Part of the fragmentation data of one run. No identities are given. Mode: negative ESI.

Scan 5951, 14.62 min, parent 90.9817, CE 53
55.2484(100)
75.5865(97)
58.5479(95)
54.8710(90)
71.3822(86)
67.0142(82)

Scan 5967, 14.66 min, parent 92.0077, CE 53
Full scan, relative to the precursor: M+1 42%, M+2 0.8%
77.5048(100)
56.7081(97)
61.9156(97)
59.9621(95)
71.7746(85)
77.0193(83)
54.5882(69)
59.8670(67)

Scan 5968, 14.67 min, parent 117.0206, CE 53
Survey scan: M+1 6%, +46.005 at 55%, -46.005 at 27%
73.0297(100)
117.0209(29)
91.9916(29)
114.5087(10)
95.1356(8)
89.4219(8)
51.1521(7)
60.1240(7)
51.5627(6)

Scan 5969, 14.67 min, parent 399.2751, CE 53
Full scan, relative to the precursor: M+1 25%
185.1001(100)
341.8430(98)
54.3279(96)
92.6493(88)

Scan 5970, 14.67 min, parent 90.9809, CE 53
81.4519(100)
67.8210(98)
55.8722(92)
63.8618(89)
57.9321(84)

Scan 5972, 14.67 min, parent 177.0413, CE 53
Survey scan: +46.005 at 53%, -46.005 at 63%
91.9919(100)
61.2510(79)
66.3367(73)

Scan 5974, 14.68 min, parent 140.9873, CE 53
132.0677(100)
91.9920(99)
119.1096(86)
68.8905(80)
65.0230(77)

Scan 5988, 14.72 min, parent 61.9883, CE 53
61.9884(100)

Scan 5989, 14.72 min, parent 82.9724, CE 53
58.0846(100)
50.6645(94)
50.8367(88)

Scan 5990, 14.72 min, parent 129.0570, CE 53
84.9437(100)
91.9931(43)
110.8933(33)
91.9881(30)
59.8880(25)
59.9171(24)

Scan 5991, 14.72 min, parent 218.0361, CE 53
78.9593(100)
157.3102(13)
194.0412(13)
119.9986(13)
121.4676(13)
84.4374(12)
67.6421(11)
62.2233(10)
51.3152(10)

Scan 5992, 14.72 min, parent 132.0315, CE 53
88.0411(100)
65.2611(43)
75.8511(42)
102.5540(38)
98.9604(33)

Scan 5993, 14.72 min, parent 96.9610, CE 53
96.9611(100)
78.9594(60)
79.9578(33)
85.6756(4)
82.8238(4)
63.7020(4)
72.3609(3)
58.1253(3)
51.7659(3)
53.6076(3)
53.8868(3)

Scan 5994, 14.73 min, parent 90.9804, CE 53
80.8270(100)
76.3541(98)
67.2193(98)
71.5785(93)
60.8149(91)
58.0466(84)
51.4417(78)

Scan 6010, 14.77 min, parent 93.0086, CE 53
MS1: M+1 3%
93.0103(100)
52.9888(61)
57.7132(56)

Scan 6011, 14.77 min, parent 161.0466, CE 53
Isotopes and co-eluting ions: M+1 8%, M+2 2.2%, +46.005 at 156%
83.6942(100)
64.8917(84)
90.4479(84)
89.9033(83)
117.6407(81)
101.4283(76)
137.9644(75)
67.3889(72)
60.3790(70)
62.5661(69)

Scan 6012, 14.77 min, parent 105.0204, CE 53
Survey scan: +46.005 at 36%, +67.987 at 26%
59.0138(100)
91.9913(32)
105.0206(31)
101.0590(10)

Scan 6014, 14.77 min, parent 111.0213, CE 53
78.9594(100)
111.0214(80)
91.9894(45)
66.6979(35)
60.5207(33)
74.5837(32)
56.0930(31)
51.5346(26)

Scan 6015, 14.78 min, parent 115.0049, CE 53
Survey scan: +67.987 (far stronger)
91.9910(100)
105.2069(81)
80.8369(79)
106.6612(77)
78.1952(74)
85.7744(73)
53.5978(61)
55.0835(61)
52.9399(58)

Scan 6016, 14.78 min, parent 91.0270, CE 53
50.0280(100)
52.5771(92)
53.7590(88)
50.8360(86)

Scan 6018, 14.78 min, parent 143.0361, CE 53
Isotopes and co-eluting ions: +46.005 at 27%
78.9593(100)
91.9903(57)
125.6231(42)
68.4536(39)
80.0855(39)
55.7585(37)
71.7332(37)
94.3311(35)
69.3291(35)

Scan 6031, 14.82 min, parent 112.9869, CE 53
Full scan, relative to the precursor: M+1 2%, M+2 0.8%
68.9959(100)
112.9871(5)

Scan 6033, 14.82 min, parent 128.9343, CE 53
84.9437(100)
65.3721(21)
65.8488(17)
114.7286(17)
56.6418(16)
60.6695(15)
58.3991(15)

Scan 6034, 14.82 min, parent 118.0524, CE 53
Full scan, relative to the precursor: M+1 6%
74.0250(100)
72.0095(57)
105.8137(57)

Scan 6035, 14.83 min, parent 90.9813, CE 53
72.7373(100)
73.3562(83)

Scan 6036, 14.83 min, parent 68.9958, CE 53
58.9695(100)
54.2378(83)

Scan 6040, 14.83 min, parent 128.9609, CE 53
84.9440(100)
91.9917(33)
51.5869(25)
86.3042(20)
71.2025(19)
58.1215(18)

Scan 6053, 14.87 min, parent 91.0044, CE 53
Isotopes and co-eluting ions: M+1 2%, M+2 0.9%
72.7339(100)
73.6462(87)
88.3422(83)
77.1633(81)
64.3669(74)

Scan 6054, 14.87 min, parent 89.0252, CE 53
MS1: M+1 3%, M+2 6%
89.0251(100)
87.0094(2)
71.0140(2)
78.9969(1)

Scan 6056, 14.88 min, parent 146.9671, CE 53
61.9883(100)
91.9905(8)

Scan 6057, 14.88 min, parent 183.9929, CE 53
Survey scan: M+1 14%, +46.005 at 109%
68.9959(100)
69.9993(45)
113.9906(13)
91.9909(12)
78.1090(8)
161.8689(8)
83.0975(8)
116.8643(7)
59.0521(6)

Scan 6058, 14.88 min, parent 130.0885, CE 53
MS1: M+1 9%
61.9884(100)
130.0886(31)
64.4079(20)
86.7180(20)
89.1000(18)
85.3764(17)
65.8474(16)
125.5339(16)

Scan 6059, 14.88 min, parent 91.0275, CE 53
78.7727(100)
65.3930(95)
65.8282(89)
87.3750(85)

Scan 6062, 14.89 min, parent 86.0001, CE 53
86.0003(100)
58.2851(29)
54.1296(27)
56.5643(25)

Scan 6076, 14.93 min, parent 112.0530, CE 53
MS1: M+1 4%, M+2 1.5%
112.0531(100)
91.9929(3)
69.8970(3)
91.9881(2)

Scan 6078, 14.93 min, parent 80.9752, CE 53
76.5991(100)
57.9840(83)
75.9331(82)

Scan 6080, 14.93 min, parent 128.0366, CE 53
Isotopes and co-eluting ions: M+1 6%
128.0368(100)
91.9891(19)
61.5199(13)
57.2748(12)
59.7380(11)

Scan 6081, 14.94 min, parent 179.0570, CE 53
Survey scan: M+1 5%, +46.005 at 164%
59.0138(100)
71.0141(49)
60.9250(27)
78.0719(21)

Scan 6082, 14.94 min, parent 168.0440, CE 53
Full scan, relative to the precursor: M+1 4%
78.9594(100)
91.9902(5)
119.9738(5)
145.9451(4)

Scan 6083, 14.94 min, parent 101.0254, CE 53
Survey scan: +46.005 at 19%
55.0210(100)
90.1156(96)
74.0446(86)
51.0243(71)

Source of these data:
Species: Mus musculus
Mass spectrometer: Thermo Q Exactive Orbitrap
Run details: material: duodenum intestinal content; treatment: vehicle (saline); time: 4 h after injection; chromatography: HILIC; Merck SeQuant ZIC-HILIC (150 x 2.1 mm, 5 µm); sample source: Intestinal content; treatment group: Vehicle
Dataset: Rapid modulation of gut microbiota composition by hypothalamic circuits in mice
